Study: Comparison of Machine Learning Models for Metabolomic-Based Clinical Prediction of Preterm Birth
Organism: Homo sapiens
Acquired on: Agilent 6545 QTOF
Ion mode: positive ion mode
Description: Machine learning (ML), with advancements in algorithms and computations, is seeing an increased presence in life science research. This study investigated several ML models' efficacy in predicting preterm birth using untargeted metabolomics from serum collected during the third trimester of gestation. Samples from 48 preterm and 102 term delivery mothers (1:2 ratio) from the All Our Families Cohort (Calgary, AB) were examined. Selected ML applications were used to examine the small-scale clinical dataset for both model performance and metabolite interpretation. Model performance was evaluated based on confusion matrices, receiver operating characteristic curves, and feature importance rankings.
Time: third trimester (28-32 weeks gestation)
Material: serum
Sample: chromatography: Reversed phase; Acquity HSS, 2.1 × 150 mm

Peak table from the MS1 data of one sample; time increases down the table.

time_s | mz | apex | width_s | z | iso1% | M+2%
609 | 321.251 | 1.3e3 | 5 | - | - | -
609 | 299.160 | 6.5e2 | 4 | - | - | -
611 | 869.578 | 1.4e3 | 11 | 1 | 38 | -
611 | 605.327 | 7.1e2 | 3 | - | - | -
612 | 585.370 | 3.0e3 | 13 | 2 | 58 | -
612 | 582.892 | 1.0e3 | 14 | - | - | -
612 | 444.307 | 9.5e2 | 10 | 2 | 34 | -
613 | 365.192 | 1.2e3 | 9 | 1 | 22 | -
613 | 435.293 | 7.1e2 | 13 | - | - | -
614 | 443.806 | 1.8e3 | 11 | - | - | -
614 | 321.242 | 1.5e3 | 5 | - | - | -
614 | 630.476 | 7.2e2 | 10 | - | - | -
614 | 446.786 | 2.8e3 | 12 | - | - | -
614 | 563.859 | 2.2e3 | 12 | 2 | 40 | -
614 | 319.223 | 1.8e3 | 6 | 1 | 20 | -
615 | 544.336 | 1.5e3 | 5 | 1 | 28 | -
615 | 280.654 | 1.1e3 | 5 | 2 | 41 | -
616 | 563.357 | 3.8e3 | 12 | - | - | -
616 | 560.879 | 1.3e3 | 12 | 2 | 59 | -
616 | 680.431 | 7.2e2 | 14 | 1 | 45 | -
616 | 111.020 | 6.0e2 | 20 | - | - | -
617 | 280.190 | 6.3e2 | 4 | - | - | -
617 | 680.931 | 5.9e2 | 14 | - | - | -
617 | 431.314 | 7.1e2 | 3 | - | - | -
618 | 243.135 | 1.0e3 | 6 | - | - | -
618 | 204.138 | 1.6e3 | 4 | - | - | -
618 | 203.599 | 1.4e3 | 4 | - | - | -
618 | 281.210 | 8.7e2 | 4 | - | - | -
618 | 826.555 | 7.9e2 | 11 | - | - | -
618 | 371.179 | 6.4e2 | 3 | - | - | -
619 | 413.279 | 6.0e2 | 12 | - | - | -
619 | 825.552 | 2.1e3 | 11 | - | - | -
619 | 665.442 | 8.2e2 | 4 | - | - | -
620 | 538.866 | 1.5e3 | 13 | - | - | -
620 | 331.223 | 1.4e3 | 7 | 1 | 28 | -
620 | 293.207 | 1.2e3 | 7 | - | - | -
620 | 253.106 | 8.6e2 | 4 | - | - | -
620 | 530.353 | 6.7e2 | 12 | 2 | 64 | -
620 | 421.793 | 1.2e3 | 11 | - | - | -
620 | 461.283 | 6.0e2 | 11 | - | - | -
